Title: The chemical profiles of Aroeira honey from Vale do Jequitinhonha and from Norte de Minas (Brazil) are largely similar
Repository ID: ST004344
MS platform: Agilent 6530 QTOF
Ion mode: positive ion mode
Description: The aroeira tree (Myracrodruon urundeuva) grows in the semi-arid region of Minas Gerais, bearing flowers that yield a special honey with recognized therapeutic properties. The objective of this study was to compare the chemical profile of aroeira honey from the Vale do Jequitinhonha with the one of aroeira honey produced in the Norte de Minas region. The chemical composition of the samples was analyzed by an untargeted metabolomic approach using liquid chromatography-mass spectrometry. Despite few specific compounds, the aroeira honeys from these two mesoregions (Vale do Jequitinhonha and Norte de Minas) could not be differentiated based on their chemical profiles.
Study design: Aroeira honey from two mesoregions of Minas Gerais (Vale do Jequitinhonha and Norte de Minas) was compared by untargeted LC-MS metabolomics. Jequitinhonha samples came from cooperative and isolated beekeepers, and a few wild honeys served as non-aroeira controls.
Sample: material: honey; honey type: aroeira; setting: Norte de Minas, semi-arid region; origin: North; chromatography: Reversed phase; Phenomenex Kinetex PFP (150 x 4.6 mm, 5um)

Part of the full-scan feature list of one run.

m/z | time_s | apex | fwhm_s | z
126.971 | 605 | 9.8e2 | 7 | -
194.082 | 606 | 3.5e3 | 4 | 1
383.098 | 606 | 2.8e3 | 5 | 1
133.065 | 606 | 2.2e3 | 6 | -
206.082 | 606 | 1.5e3 | 4 | -
423.087 | 606 | 1.5e3 | 5 | -
295.147 | 606 | 1.4e3 | 6 | -
127.039 | 606 | 1.4e3 | 13 | -
388.133 | 606 | 1.2e3 | 4 | -
419.315 | 606 | 1.1e3 | 18 | -
124.991 | 606 | 9.7e2 | 3 | -
348.105 | 606 | 9.6e2 | 4 | -
136.077 | 606 | 1.7e3 | 5 | -
176.071 | 606 | 1.6e3 | 4 | -
100.933 | 606 | 1.4e3 | 41 | -
313.176 | 606 | 1.2e3 | 19 | -
382.145 | 606 | 1.1e3 | 4 | -
245.079 | 606 | 1.0e3 | 6 | -
311.115 | 607 | 3.2e3 | 5 | -
300.123 | 607 | 1.7e3 | 4 | -
367.077 | 607 | 3.0e3 | 6 | -
476.307 | 607 | 2.3e3 | 3 | -
150.122 | 607 | 1.5e3 | 6 | -
314.130 | 607 | 1.1e3 | 5 | -
261.125 | 608 | 1.9e3 | 5 | -
103.055 | 608 | 1.2e3 | 6 | -
459.279 | 608 | 1.8e3 | 5 | -
121.086 | 608 | 1.4e3 | 7 | -
335.101 | 609 | 1.8e3 | 15 | -
217.105 | 609 | 1.5e3 | 8 | -
325.272 | 609 | 1.4e3 | 12 | -
127.075 | 609 | 1.2e3 | 13 | -
353.110 | 609 | 1.1e3 | 6 | -
122.131 | 609 | 1.0e3 | 16 | -
333.186 | 609 | 1.9e3 | 11 | -
382.151 | 609 | 1.8e3 | 10 | -
348.109 | 609 | 1.3e3 | 4 | -
111.090 | 609 | 1.2e3 | 5 | -
167.063 | 609 | 1.2e3 | 4 | -
265.028 | 609 | 9.3e2 | 9 | -
